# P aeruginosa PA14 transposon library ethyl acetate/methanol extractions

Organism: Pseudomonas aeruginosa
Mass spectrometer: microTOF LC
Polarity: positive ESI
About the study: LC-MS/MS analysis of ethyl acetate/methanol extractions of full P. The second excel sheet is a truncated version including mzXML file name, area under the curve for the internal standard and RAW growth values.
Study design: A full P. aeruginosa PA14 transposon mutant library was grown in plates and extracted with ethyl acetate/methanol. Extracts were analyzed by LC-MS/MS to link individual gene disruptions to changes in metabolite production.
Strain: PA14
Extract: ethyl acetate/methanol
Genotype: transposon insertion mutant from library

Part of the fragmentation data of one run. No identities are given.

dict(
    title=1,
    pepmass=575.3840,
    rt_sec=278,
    ms2=[(159.0546, 3), (188.9860, 5), (253.0859, 3), (261.0469, 5), (261.1499, 3), (276.9250, 3), (284.2018, 4), (285.1959, 3), (286.1893, 5), (287.1800, 7), (288.1945, 100), (289.1973, 9), (290.2016, 3), (298.2155, 11), (313.3058, 3), (314.2135, 13), (315.2217, 8), (335.8098, 5), (339.0884, 5), (354.0150, 5), (403.2288, 3), (424.8350, 4), (434.2806, 3), (463.9682, 3), (472.9632, 3), (509.7062, 3)]
)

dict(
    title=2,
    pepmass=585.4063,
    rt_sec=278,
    ms2=[(198.1102, 5), (229.9813, 3), (263.0384, 5), (263.1107, 4), (269.2463, 4), (270.1833, 12), (271.1900, 4), (272.2017, 8), (273.2038, 4), (274.2162, 4), (286.2021, 4), (288.1953, 43), (289.0951, 4), (289.2155, 9), (296.2028, 15), (298.2163, 100), (299.2184, 24), (312.0435, 4), (314.2148, 15), (327.0834, 4), (353.3438, 4), (369.1284, 4), (381.1529, 3), (401.0175, 5), (415.8440, 4), (456.9379, 4), (476.0874, 6), (527.9265, 4)]
)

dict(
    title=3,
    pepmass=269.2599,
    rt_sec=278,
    ms2=[(120.0422, 2), (124.0060, 3), (143.0708, 3), (146.8927, 2), (158.0676, 3), (159.0695, 57), (160.0690, 3), (168.0810, 17), (169.0875, 4), (172.0744, 22), (173.0793, 2), (176.0622, 3), (184.0748, 100), (185.0822, 49), (186.0879, 20), (187.0928, 3), (198.0889, 6), (199.0983, 7), (200.0934, 3), (202.1771, 2), (228.1291, 3), (229.1797, 3), (267.2731, 2)]
)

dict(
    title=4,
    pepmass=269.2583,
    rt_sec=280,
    ms2=[(120.0446, 3), (130.0658, 4), (145.0447, 3), (158.0595, 6), (159.0698, 52), (160.0662, 5), (168.0795, 26), (169.0877, 2), (170.0589, 3), (172.0737, 38), (173.0816, 9), (176.0709, 3), (181.0878, 3), (184.0784, 100), (185.0842, 54), (186.0893, 14), (188.0760, 3), (193.1182, 5), (198.0849, 9), (199.0843, 3), (199.1795, 3), (200.0981, 3), (210.1022, 3), (210.8976, 3), (267.2838, 5)]
)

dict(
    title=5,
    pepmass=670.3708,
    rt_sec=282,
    ms2=[(109.0690, 20), (143.0024, 22), (153.1248, 24), (166.9973, 19), (185.0141, 28), (191.0247, 22), (201.0122, 18), (203.0235, 45), (211.1292, 21), (257.0974, 18), (287.1048, 18), (293.8620, 22), (298.2159, 30), (301.1401, 18), (307.0646, 23), (315.1055, 40), (331.1427, 32), (348.1514, 21), (357.1869, 20), (381.2638, 100), (382.2693, 23), (391.1614, 34), (409.1638, 39), (503.2495, 72), (519.1958, 22), (527.3206, 69), (533.4190, 18), (611.9923, 21)]
)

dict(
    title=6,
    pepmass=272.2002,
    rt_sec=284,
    ms2=[(130.0662, 3), (146.0573, 4), (147.0654, 5), (150.9139, 2), (158.0995, 2), (159.0670, 35), (160.0731, 6), (162.0501, 2), (168.0808, 8), (172.0731, 20), (173.0873, 5), (175.0617, 17), (176.0674, 2), (183.0745, 2), (184.0758, 36), (185.0819, 20), (186.0570, 12), (187.0854, 2), (188.0688, 4), (198.0924, 2), (201.0730, 2), (210.1022, 2), (213.1063, 2), (227.9944, 2), (269.9270, 2), (270.1855, 48), (270.3219, 2), (272.2018, 100)]
)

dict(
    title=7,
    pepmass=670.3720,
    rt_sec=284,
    ms2=[(85.0293, 16), (171.1364, 23), (177.0024, 19), (203.0165, 15), (211.1310, 21), (227.1002, 19), (245.0288, 33), (263.0435, 19), (268.0450, 14), (287.1154, 19), (295.1525, 14), (305.1247, 25), (315.1044, 100), (317.1198, 17), (323.0612, 14), (331.1308, 18), (333.1140, 22), (335.1329, 16), (357.1844, 32), (367.0864, 15), (381.2628, 100), (382.2641, 21), (391.1653, 37), (409.1722, 18), (503.2484, 36), (519.2158, 22), (527.3214, 30), (537.2292, 19)]
)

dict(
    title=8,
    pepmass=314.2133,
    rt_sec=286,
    ms2=[(158.0603, 15), (159.0672, 43), (160.0731, 11), (162.0524, 12), (171.0661, 4), (172.0761, 33), (173.0785, 7), (174.0561, 12), (175.0643, 14), (176.0710, 8), (183.0690, 7), (184.0767, 22), (185.0816, 14), (186.0863, 9), (188.0693, 3), (196.0775, 5), (198.0914, 10), (199.0938, 4), (202.0849, 4), (210.0866, 6), (211.0940, 6), (212.1095, 5), (216.1030, 6), (224.1006, 6), (226.1237, 5), (296.1988, 7), (312.2088, 3), (314.2110, 100)]
)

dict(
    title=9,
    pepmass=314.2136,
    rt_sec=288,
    ms2=[(146.0591, 4), (156.0769, 2), (158.0609, 11), (159.0679, 43), (160.0742, 8), (162.0554, 8), (172.0767, 31), (173.0792, 4), (174.0586, 7), (175.0634, 10), (176.0671, 5), (183.0676, 6), (184.0750, 14), (185.0829, 3), (186.0893, 7), (188.0708, 5), (196.0757, 3), (197.0848, 2), (198.0905, 9), (199.0956, 2), (200.1049, 4), (202.0847, 5), (210.0901, 3), (212.1067, 6), (216.1037, 7), (226.1227, 3), (296.1996, 9), (314.2124, 100)]
)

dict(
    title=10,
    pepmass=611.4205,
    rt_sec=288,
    ms2=[(156.0862, 8), (159.0707, 8), (171.1284, 5), (176.0707, 5), (185.0808, 11), (197.0798, 6), (202.0865, 9), (216.1036, 6), (228.1387, 6), (296.2057, 34), (297.2102, 6), (298.2159, 100), (299.2182, 22), (300.2333, 8), (301.1949, 5), (305.1349, 5), (312.1961, 10), (314.2089, 84), (315.2176, 7), (319.1319, 6), (384.1954, 7), (393.3322, 5), (398.1888, 7), (411.2942, 6), (444.1526, 6), (500.9515, 5), (520.8037, 6), (535.0094, 6)]
)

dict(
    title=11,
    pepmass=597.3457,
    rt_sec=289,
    ms2=[(85.0351, 5), (153.1260, 6), (155.0051, 6), (174.0887, 7), (184.0780, 7), (185.0808, 10), (189.9599, 8), (203.0209, 6), (221.1078, 7), (245.1085, 5), (263.0591, 5), (274.2162, 7), (276.9144, 6), (284.1988, 16), (285.2115, 6), (286.2236, 5), (289.1357, 7), (298.2176, 16), (299.2215, 18), (312.2289, 8), (314.2123, 100), (315.2137, 16), (369.1408, 7), (394.7367, 7), (416.1691, 6), (497.1354, 6), (543.2828, 6), (546.5264, 6)]
)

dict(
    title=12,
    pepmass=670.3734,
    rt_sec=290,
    ms2=[(83.0311, 16), (105.0657, 17), (129.0966, 15), (153.0525, 21), (153.1220, 19), (159.0706, 23), (203.0267, 26), (211.1303, 55), (217.0884, 15), (227.0904, 19), (227.8787, 16), (259.0527, 18), (263.0509, 26), (270.1045, 15), (281.6973, 19), (287.1174, 18), (289.0624, 19), (304.3001, 17), (305.1308, 24), (315.1010, 67), (376.0305, 22), (381.2601, 100), (391.1606, 21), (415.9218, 18), (503.2398, 23), (527.3273, 88), (537.2097, 18), (540.2557, 16)]
)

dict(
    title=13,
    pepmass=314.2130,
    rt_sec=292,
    ms2=[(144.0484, 3), (146.0606, 7), (155.0766, 3), (158.0592, 10), (159.0688, 26), (160.0728, 7), (162.0571, 13), (172.0756, 24), (174.0572, 7), (175.0640, 20), (176.0692, 7), (183.0689, 5), (184.0745, 12), (185.0808, 5), (186.0885, 6), (188.0685, 12), (197.0838, 3), (198.0905, 11), (199.0915, 3), (210.0888, 4), (212.1109, 6), (213.1091, 3), (216.1010, 3), (227.0962, 3), (240.1343, 5), (245.1022, 5), (312.2290, 18), (314.2122, 100)]
)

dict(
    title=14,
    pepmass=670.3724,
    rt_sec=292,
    ms2=[(129.0558, 22), (147.0686, 19), (153.1260, 21), (167.0054, 19), (169.0428, 21), (171.0680, 39), (187.0545, 23), (191.0249, 20), (221.0309, 32), (245.1061, 19), (263.1060, 23), (287.1175, 20), (315.1083, 90), (317.1247, 32), (333.1077, 20), (357.1874, 31), (373.1543, 25), (381.2598, 100), (391.1516, 37), (409.1713, 54), (415.2399, 26), (503.2373, 40), (527.3107, 69), (528.3156, 19), (537.2241, 60), (555.2241, 20), (561.2908, 19), (567.1171, 18)]
)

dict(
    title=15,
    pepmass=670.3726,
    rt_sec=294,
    ms2=[(85.0312, 28), (129.0581, 15), (153.1314, 13), (169.0488, 17), (171.0691, 13), (185.0147, 30), (203.0270, 24), (211.1362, 20), (221.0365, 13), (239.1028, 17), (245.0345, 17), (263.0454, 25), (305.1255, 20), (315.1093, 54), (331.1484, 16), (347.1413, 15), (357.1748, 25), (381.2601, 100), (382.2726, 21), (391.1570, 13), (409.1721, 37), (503.2458, 50), (519.2044, 13), (527.3212, 35), (537.2211, 33), (543.2836, 13), (555.2318, 15), (561.2933, 16)]
)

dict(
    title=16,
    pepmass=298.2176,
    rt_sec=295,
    ms2=[(95.0530, 2), (130.0647, 2), (145.0565, 2), (159.0687, 28), (160.0717, 6), (162.0837, 2), (168.0782, 4), (172.0782, 28), (173.0910, 2), (175.0680, 3), (183.0748, 3), (184.0759, 16), (185.0843, 11), (186.0874, 4), (188.0761, 2), (196.0826, 3), (199.0987, 4), (200.1007, 3), (202.0851, 2), (210.0898, 6), (211.0829, 2), (212.1004, 3), (214.1183, 4), (225.1165, 2), (257.0771, 2), (289.1932, 2), (296.2011, 11), (298.2181, 100)]
)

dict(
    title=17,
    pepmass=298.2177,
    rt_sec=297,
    ms2=[(147.0630, 2), (154.0685, 1), (158.0596, 2), (159.0685, 27), (160.0685, 4), (168.0774, 4), (172.0766, 20), (173.0838, 9), (175.0643, 3), (183.0685, 2), (184.0746, 31), (185.0850, 19), (186.0889, 8), (187.0983, 2), (188.0723, 1), (196.0783, 2), (198.0813, 2), (199.0998, 3), (210.0909, 3), (211.1048, 5), (212.1056, 1), (213.1042, 1), (214.1154, 2), (228.1421, 1), (230.9784, 1), (243.8431, 1), (296.1990, 6), (298.2182, 100)]
)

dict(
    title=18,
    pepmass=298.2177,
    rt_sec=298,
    ms2=[(130.0594, 1), (145.0523, 2), (146.0544, 1), (154.0622, 1), (158.0608, 3), (159.0695, 35), (160.0735, 4), (168.0795, 7), (172.0756, 24), (173.0799, 5), (175.0591, 2), (183.0720, 3), (184.0756, 36), (185.0826, 15), (186.0886, 8), (192.0654, 1), (198.0878, 5), (199.0947, 2), (200.1070, 1), (210.0942, 5), (211.0944, 1), (212.1051, 2), (214.1141, 1), (228.1356, 1), (256.1577, 1), (296.2005, 7), (298.2162, 100)]
)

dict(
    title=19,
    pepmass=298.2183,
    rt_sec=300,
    ms2=[(130.0691, 1), (145.0497, 1), (146.0597, 1), (158.0620, 1), (159.0683, 32), (160.0719, 4), (168.0793, 5), (172.0768, 27), (173.0802, 5), (176.0623, 1), (183.0715, 1), (184.0768, 35), (185.0836, 20), (186.0881, 7), (198.0925, 7), (199.0983, 2), (210.0922, 2), (212.1101, 1), (214.1243, 2), (228.1315, 1), (296.2030, 5), (298.2176, 100)]
)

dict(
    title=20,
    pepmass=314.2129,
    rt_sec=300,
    ms2=[(146.0566, 8), (158.0600, 6), (159.0690, 34), (160.0748, 6), (162.0545, 8), (172.0760, 10), (173.0811, 2), (174.0519, 4), (175.0637, 28), (183.0705, 5), (184.0755, 16), (185.0820, 8), (186.0873, 12), (188.0699, 15), (189.0737, 3), (198.0909, 8), (199.0986, 5), (202.0878, 5), (209.0841, 2), (210.0946, 2), (214.1234, 3), (227.0942, 5), (240.1451, 2), (245.1096, 8), (263.1156, 6), (298.2198, 3), (312.2315, 12), (314.2121, 100)]
)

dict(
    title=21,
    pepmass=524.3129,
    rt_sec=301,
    ms2=[(71.0519, 13), (85.0293, 11), (107.0968, 16), (153.1266, 20), (172.1431, 11), (177.0132, 44), (193.0915, 13), (209.0870, 16), (211.1301, 97), (221.0226, 12), (227.0978, 12), (239.0590, 11), (263.0419, 11), (272.0567, 16), (276.1195, 11), (281.1308, 20), (292.0288, 12), (295.8318, 11), (299.2071, 11), (318.1307, 11), (329.1482, 14), (357.1878, 100), (381.2600, 83), (409.1770, 17), (415.2369, 12), (427.1769, 14), (433.2617, 12), (465.1224, 11)]
)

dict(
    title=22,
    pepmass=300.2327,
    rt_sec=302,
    ms2=[(159.0694, 21), (160.0739, 2), (168.0804, 2), (172.0753, 12), (173.0830, 4), (175.0642, 1), (184.0755, 16), (185.0824, 11), (186.0915, 4), (198.0900, 1), (212.1034, 1), (298.2174, 44), (300.2331, 100)]
)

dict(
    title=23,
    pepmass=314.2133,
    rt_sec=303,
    ms2=[(146.0595, 9), (147.0717, 4), (159.0679, 55), (160.0718, 7), (162.0536, 11), (172.0748, 29), (173.0814, 10), (174.0569, 10), (175.0623, 22), (176.0681, 6), (184.0762, 18), (185.0119, 4), (185.0848, 4), (186.0853, 9), (187.0906, 3), (188.0716, 14), (189.0746, 4), (198.0901, 16), (199.0948, 7), (200.1053, 4), (214.1153, 4), (226.1214, 4), (227.0948, 7), (228.1393, 4), (245.1049, 14), (263.1160, 6), (312.2327, 48), (314.2133, 100)]
)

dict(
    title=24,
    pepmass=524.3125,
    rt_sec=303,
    ms2=[(85.0293, 10), (112.9909, 10), (136.9993, 8), (153.1300, 14), (167.0053, 13), (169.0544, 11), (171.1410, 9), (183.9898, 10), (185.0027, 8), (187.0587, 12), (203.0229, 27), (211.1315, 22), (217.1167, 10), (221.0225, 9), (245.0340, 9), (246.0974, 9), (279.1251, 8), (287.1209, 9), (305.1252, 24), (321.1049, 8), (329.1386, 8), (331.1398, 19), (357.1913, 70), (373.2158, 20), (381.2609, 100), (409.1738, 15), (415.2459, 10), (463.1036, 10)]
)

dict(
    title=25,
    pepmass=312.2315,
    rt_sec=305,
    ms2=[(146.0612, 41), (153.0224, 15), (159.0673, 52), (160.0729, 11), (172.0755, 52), (173.0803, 14), (174.0529, 19), (175.0620, 55), (176.0665, 13), (184.0764, 32), (185.0804, 18), (186.0606, 21), (188.0694, 59), (189.0698, 21), (198.0923, 16), (202.0833, 13), (207.0493, 18), (209.0846, 12), (210.0968, 17), (216.1011, 11), (221.1043, 18), (227.0988, 44), (245.1051, 100), (246.1110, 15), (263.1174, 23), (281.1273, 10), (310.2185, 42), (312.2342, 96)]
)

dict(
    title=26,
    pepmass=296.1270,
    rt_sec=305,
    ms2=[(146.0673, 5), (159.0686, 28), (168.0797, 12), (172.0773, 16), (173.0833, 4), (184.0760, 100), (185.0840, 36), (186.0902, 11), (198.0906, 10), (199.1074, 3), (203.0572, 3), (211.1011, 2), (212.1060, 4), (214.1124, 2), (224.1035, 3), (229.0929, 4), (231.0898, 2)]
)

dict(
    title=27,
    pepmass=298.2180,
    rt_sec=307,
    ms2=[(146.0574, 1), (158.0614, 2), (159.0687, 21), (160.0713, 3), (168.0813, 4), (172.0765, 16), (173.0819, 4), (183.0701, 1), (184.0764, 35), (185.0830, 18), (186.0907, 8), (187.0912, 1), (198.0916, 4), (199.0947, 1), (298.2185, 100)]
)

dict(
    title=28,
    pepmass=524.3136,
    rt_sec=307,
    ms2=[(85.0305, 25), (153.1259, 13), (161.0118, 18), (171.1384, 13), (185.0127, 49), (187.0674, 22), (191.0185, 16), (203.0304, 14), (211.1293, 99), (221.0300, 23), (221.1075, 13), (227.1011, 32), (245.1045, 37), (263.0439, 16), (263.1253, 39), (281.1274, 19), (287.1165, 26), (302.1946, 18), (305.1242, 13), (323.1383, 13), (331.1416, 18), (357.1895, 62), (373.2195, 18), (381.2640, 100), (391.1562, 15), (409.1777, 23), (415.2343, 32), (433.2423, 24)]
)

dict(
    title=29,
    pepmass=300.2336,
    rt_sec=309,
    ms2=[(159.0690, 22), (160.0720, 4), (168.0808, 3), (172.0758, 20), (173.0830, 3), (184.0762, 20), (185.0829, 11), (186.0896, 4), (198.0913, 2), (298.2184, 49), (300.2339, 100)]
)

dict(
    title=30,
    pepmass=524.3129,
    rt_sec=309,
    ms2=[(85.0310, 22), (169.0464, 20), (177.0090, 25), (185.0898, 15), (187.0562, 33), (211.1314, 100), (221.1068, 14), (227.1043, 18), (245.0356, 16), (245.1087, 67), (251.1230, 14), (261.1711, 15), (263.1155, 47), (264.1182, 17), (269.1085, 20), (271.1328, 20), (287.1180, 13), (298.2198, 15), (305.1236, 33), (317.1193, 21), (318.1199, 14), (350.9760, 16), (357.1877, 84), (381.2580, 91), (409.1700, 29), (415.2430, 30), (423.2591, 16), (433.2537, 26)]
)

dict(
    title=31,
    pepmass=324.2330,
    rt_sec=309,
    ms2=[(120.0494, 4), (139.0513, 3), (140.9821, 3), (145.0679, 3), (159.0660, 39), (160.0729, 14), (168.0865, 7), (172.0770, 78), (173.0834, 24), (180.0430, 3), (183.0671, 9), (184.0742, 27), (185.0856, 12), (186.0931, 6), (190.0393, 3), (197.0802, 3), (198.0918, 42), (199.0961, 15), (200.1026, 7), (210.0840, 6), (224.1159, 3), (225.1230, 7), (226.1462, 3), (235.9650, 3), (238.1240, 8), (268.0140, 4), (275.8976, 3), (324.2346, 100)]
)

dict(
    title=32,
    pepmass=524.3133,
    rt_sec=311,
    ms2=[(71.0520, 8), (110.9744, 8), (169.0464, 16), (182.9971, 11), (185.0190, 15), (203.0200, 14), (209.0320, 10), (211.1330, 62), (222.0190, 8), (227.0974, 15), (233.0659, 8), (245.1089, 15), (246.1079, 8), (257.0037, 11), (263.0446, 19), (263.1216, 19), (263.1940, 8), (264.1255, 9), (287.1138, 19), (305.1251, 11), (357.1840, 46), (374.1796, 9), (381.2576, 100), (395.1681, 8), (409.1756, 21), (415.2336, 17), (416.2479, 9), (434.2346, 8)]
)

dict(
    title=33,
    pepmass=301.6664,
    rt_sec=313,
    ms2=[(81.0052, 16), (91.0567, 27), (95.0902, 20), (132.0464, 21), (146.0597, 22), (147.0706, 15), (159.0671, 100), (160.0668, 28), (161.1035, 25), (168.0697, 19), (172.0784, 77), (173.0799, 58), (174.0562, 34), (175.0626, 60), (176.1131, 23), (178.0510, 17), (185.0758, 33), (186.0940, 19), (188.0633, 15), (202.0481, 19), (204.1032, 19), (212.0933, 21), (227.1141, 23), (245.1095, 40), (254.1926, 15), (263.1104, 19), (299.2236, 21)]
)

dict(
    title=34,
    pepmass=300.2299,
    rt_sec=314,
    ms2=[(120.9588, 5), (130.0617, 5), (144.0484, 4), (159.0695, 26), (160.0756, 9), (161.0788, 6), (167.0039, 5), (168.0780, 7), (172.0758, 50), (173.0806, 14), (175.0663, 16), (176.9804, 4), (184.0730, 32), (185.0825, 17), (186.0871, 17), (188.0804, 4), (189.0387, 4), (200.0699, 4), (213.0784, 4), (216.1037, 5), (219.0654, 4), (219.9909, 5), (221.1269, 5), (242.1736, 4), (245.1062, 5), (263.1188, 7), (298.2189, 100), (300.2340, 82)]
)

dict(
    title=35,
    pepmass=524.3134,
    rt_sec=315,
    ms2=[(85.0303, 29), (161.0140, 11), (182.9975, 10), (191.0215, 15), (203.0250, 15), (209.0361, 13), (211.1321, 53), (221.1035, 16), (227.0973, 20), (245.0324, 21), (245.1051, 37), (263.0480, 22), (263.1158, 42), (269.1036, 10), (281.1305, 11), (287.1204, 19), (299.1237, 16), (305.1253, 29), (317.1262, 25), (331.1485, 13), (357.1892, 73), (373.1610, 13), (381.2602, 100), (391.1584, 10), (409.1742, 25), (415.2334, 26), (416.2329, 10), (433.2458, 13)]
)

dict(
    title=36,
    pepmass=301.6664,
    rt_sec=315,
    ms2=[(90.9472, 29), (132.0529, 22), (133.0518, 42), (146.0595, 25), (159.0697, 31), (160.0691, 20), (162.1078, 30), (171.8088, 26), (172.0773, 67), (174.0605, 17), (175.0588, 100), (183.0659, 21), (185.0808, 41), (186.0549, 20), (188.0846, 21), (190.0830, 26), (199.0907, 34), (202.0865, 38), (203.0528, 29), (217.0886, 25), (219.0748, 34), (227.0974, 19), (245.1135, 65), (259.0735, 35), (259.1453, 17), (263.1267, 19), (275.0614, 23), (299.2135, 18)]
)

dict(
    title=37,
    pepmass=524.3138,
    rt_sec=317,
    ms2=[(129.0557, 23), (153.1300, 21), (158.9988, 16), (171.1394, 21), (177.0110, 20), (185.0085, 17), (191.0258, 17), (203.0204, 18), (203.0972, 15), (209.0847, 18), (211.1321, 93), (221.0325, 22), (227.1018, 19), (245.0365, 19), (245.1056, 32), (263.0473, 25), (263.1142, 34), (287.1166, 28), (299.1185, 17), (305.1290, 24), (329.1327, 20), (331.1428, 27), (357.1872, 97), (381.2632, 100), (391.1741, 21), (409.1780, 23), (415.2308, 31), (433.2484, 20)]
)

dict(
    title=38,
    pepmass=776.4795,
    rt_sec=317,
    ms2=[(71.0542, 11), (153.1278, 18), (154.1258, 10), (171.1412, 41), (209.0045, 10), (221.1083, 21), (245.0284, 17), (245.1093, 12), (246.0380, 10), (263.0391, 19), (281.1527, 14), (305.1343, 17), (317.1226, 22), (323.1420, 14), (378.7604, 12), (397.2151, 11), (409.1848, 15), (415.2396, 15), (416.2303, 11), (451.2972, 13), (451.7759, 18), (470.4586, 11), (543.2869, 25), (544.2766, 11), (561.2955, 100), (562.3090, 14), (585.3741, 16), (711.6714, 11)]
)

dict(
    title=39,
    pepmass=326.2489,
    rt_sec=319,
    ms2=[(146.0567, 1), (159.0678, 21), (160.0753, 7), (168.0816, 1), (172.0752, 49), (173.0820, 16), (174.0807, 2), (183.0679, 4), (184.0758, 17), (185.0819, 10), (186.0882, 6), (187.0928, 1), (190.0393, 1), (196.0739, 1), (198.0910, 19), (199.0997, 8), (200.1005, 1), (210.0932, 2), (211.1015, 2), (212.1029, 1), (228.1392, 2), (243.8134, 1), (270.1785, 1), (271.1223, 1), (296.2051, 1), (324.2321, 46), (326.2478, 100)]
)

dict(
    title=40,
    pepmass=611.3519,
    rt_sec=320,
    ms2=[(129.0607, 63), (153.0042, 40), (161.0143, 46), (177.0027, 53), (194.0584, 46), (237.1218, 50), (245.0291, 40), (255.1390, 43), (259.0431, 40), (260.1111, 41), (263.0416, 100), (267.1382, 54), (290.1805, 46), (300.1897, 47), (301.1402, 41), (304.6791, 49), (317.1230, 83), (324.2271, 86), (342.2358, 49), (350.7372, 44), (357.1529, 74), (391.1521, 43), (392.1203, 41), (425.2695, 46), (543.2949, 61), (561.2737, 41), (562.2859, 46), (609.3994, 41)]
)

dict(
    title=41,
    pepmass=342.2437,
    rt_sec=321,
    ms2=[(130.0619, 4), (132.0393, 3), (159.0657, 24), (160.0784, 4), (162.0558, 7), (163.0589, 3), (172.0767, 22), (173.0783, 6), (174.0554, 5), (175.0606, 6), (183.0575, 5), (184.0709, 9), (186.0884, 6), (187.0897, 4), (188.0724, 3), (196.0704, 4), (198.0929, 13), (201.1094, 4), (228.1350, 8), (240.1410, 4), (245.1394, 7), (248.9661, 3), (254.1680, 6), (269.1632, 4), (286.0583, 4), (324.2342, 13), (325.2307, 6), (342.2451, 100)]
)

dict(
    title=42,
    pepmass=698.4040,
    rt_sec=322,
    ms2=[(129.0535, 20), (147.0651, 12), (150.1946, 13), (153.0072, 11), (158.9906, 25), (169.0459, 12), (171.0709, 12), (199.1732, 17), (203.0252, 12), (211.1283, 18), (221.0293, 15), (245.0349, 19), (247.1290, 15), (257.0994, 12), (263.0423, 21), (305.1252, 12), (313.1333, 14), (315.1079, 97), (317.1202, 23), (333.1198, 29), (357.1926, 15), (409.2918, 100), (425.2563, 11), (437.2088, 11), (503.2422, 39), (555.3549, 37), (565.2523, 13), (597.3533, 12)]
)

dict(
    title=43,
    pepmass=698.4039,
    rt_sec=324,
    ms2=[(85.0284, 28), (169.0519, 24), (171.0746, 16), (191.0247, 20), (257.1053, 12), (259.1149, 13), (263.0478, 25), (287.1230, 21), (305.1354, 23), (315.1077, 93), (317.1230, 25), (330.1576, 22), (331.1428, 20), (333.1103, 19), (341.1698, 15), (351.6689, 17), (363.1527, 14), (391.0888, 22), (409.1905, 32), (409.2901, 100), (438.9297, 13), (443.2659, 17), (503.2452, 34), (537.2219, 49), (555.3316, 33), (556.3497, 20), (589.3261, 19), (673.4294, 13)]
)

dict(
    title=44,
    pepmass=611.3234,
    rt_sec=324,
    ms2=[(98.9764, 37), (124.9877, 42), (175.0491, 40), (185.0811, 37), (189.0126, 50), (200.0983, 44), (203.0212, 44), (221.0324, 42), (235.1237, 47), (249.0465, 39), (263.0389, 55), (272.1623, 42), (295.1281, 44), (299.1083, 44), (305.1354, 58), (327.2454, 47), (342.1595, 44), (385.2588, 61), (400.3165, 44), (468.3868, 45), (531.3895, 39), (544.2416, 47), (547.2429, 61), (561.2992, 61), (571.3151, 39), (572.4278, 40), (587.3053, 39), (609.4006, 100)]
)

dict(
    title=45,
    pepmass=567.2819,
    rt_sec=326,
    ms2=[(105.0708, 6), (145.0754, 5), (191.0661, 6), (226.0929, 8), (247.1388, 4), (263.0490, 5), (270.1888, 5), (285.1747, 7), (288.1927, 5), (289.1821, 4), (310.1663, 7), (312.2128, 5), (313.1144, 6), (336.8857, 4), (337.2017, 6), (365.1352, 5), (430.1995, 5), (482.1572, 4), (495.0773, 5), (565.0549, 6), (565.3668, 19), (567.2757, 100)]
)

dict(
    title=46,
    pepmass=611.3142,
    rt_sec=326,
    ms2=[(133.0886, 6), (158.9905, 6), (191.0775, 5), (197.9490, 5), (225.0303, 5), (227.1004, 7), (230.1072, 7), (245.0289, 4), (245.1188, 5), (255.1286, 6), (258.1306, 7), (263.0387, 10), (278.1678, 6), (305.1241, 4), (313.1370, 4), (317.1218, 17), (325.1039, 4), (329.1274, 6), (349.1511, 5), (391.1487, 5), (412.3553, 5), (421.1779, 7), (454.7881, 5), (516.9711, 5), (520.3243, 6), (587.3313, 5), (609.3906, 18), (611.3096, 100)]
)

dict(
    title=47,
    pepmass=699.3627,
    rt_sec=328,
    ms2=[(189.0124, 3), (211.1290, 3), (236.1018, 4), (248.0815, 4), (249.9523, 4), (279.1252, 2), (287.1909, 3), (292.9009, 4), (315.1008, 5), (325.1038, 3), (325.9663, 4), (376.1917, 3), (390.8712, 3), (407.2582, 4), (409.2970, 5), (463.5292, 4), (531.2861, 2), (555.4029, 3), (660.9980, 4), (696.5160, 2), (697.4373, 2), (699.3596, 100)]
)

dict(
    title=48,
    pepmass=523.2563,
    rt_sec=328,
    ms2=[(148.0539, 3), (159.0305, 3), (167.1452, 4), (184.0677, 5), (250.0229, 4), (262.9145, 5), (268.1598, 3), (285.0992, 3), (286.9102, 3), (304.7343, 4), (321.9280, 3), (324.0817, 3), (350.7010, 5), (381.2029, 3), (386.1221, 3), (409.1513, 3), (435.2379, 3), (453.9047, 3), (472.1876, 3), (475.2307, 2), (512.3002, 2), (521.3517, 7), (523.2570, 100)]
)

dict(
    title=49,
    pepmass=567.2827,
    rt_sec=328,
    ms2=[(164.9525, 9), (177.0109, 5), (219.1597, 10), (227.1002, 7), (230.1168, 5), (249.0965, 6), (255.1284, 6), (276.1938, 6), (283.1544, 4), (305.1573, 5), (347.9608, 8), (357.1645, 6), (367.1474, 5), (436.9017, 5), (480.1854, 6), (549.0480, 8), (557.0676, 7), (565.3728, 26), (567.2862, 100)]
)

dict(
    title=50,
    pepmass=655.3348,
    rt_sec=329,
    ms2=[(95.0155, 1), (191.0860, 1), (199.1342, 2), (202.0411, 2), (217.1397, 1), (221.2309, 2), (228.1386, 1), (255.1485, 1), (271.1256, 1), (274.1739, 1), (277.1371, 1), (300.1890, 2), (313.1252, 1), (326.1501, 2), (331.1305, 2), (334.1065, 2), (341.2632, 2), (403.6768, 2), (440.8271, 2), (444.2061, 2), (466.3325, 2), (511.3948, 10), (512.3959, 2), (513.9601, 2), (557.3379, 2), (613.1112, 1), (653.4353, 2), (655.3348, 100)]
)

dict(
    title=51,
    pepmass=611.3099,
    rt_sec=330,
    ms2=[(116.9891, 1), (153.0038, 2), (167.0135, 2), (184.9333, 2), (219.0086, 2), (236.0918, 2), (244.2410, 2), (245.0884, 2), (250.1738, 2), (253.0858, 2), (271.1321, 2), (279.2847, 2), (282.1254, 2), (283.2507, 2), (287.1258, 2), (292.9443, 2), (296.8959, 3), (298.1603, 2), (314.1412, 1), (329.1269, 2), (352.8166, 2), (391.1606, 1), (406.1266, 1), (409.1836, 3), (427.2029, 2), (543.2973, 2), (609.4229, 2), (611.3071, 100)]
)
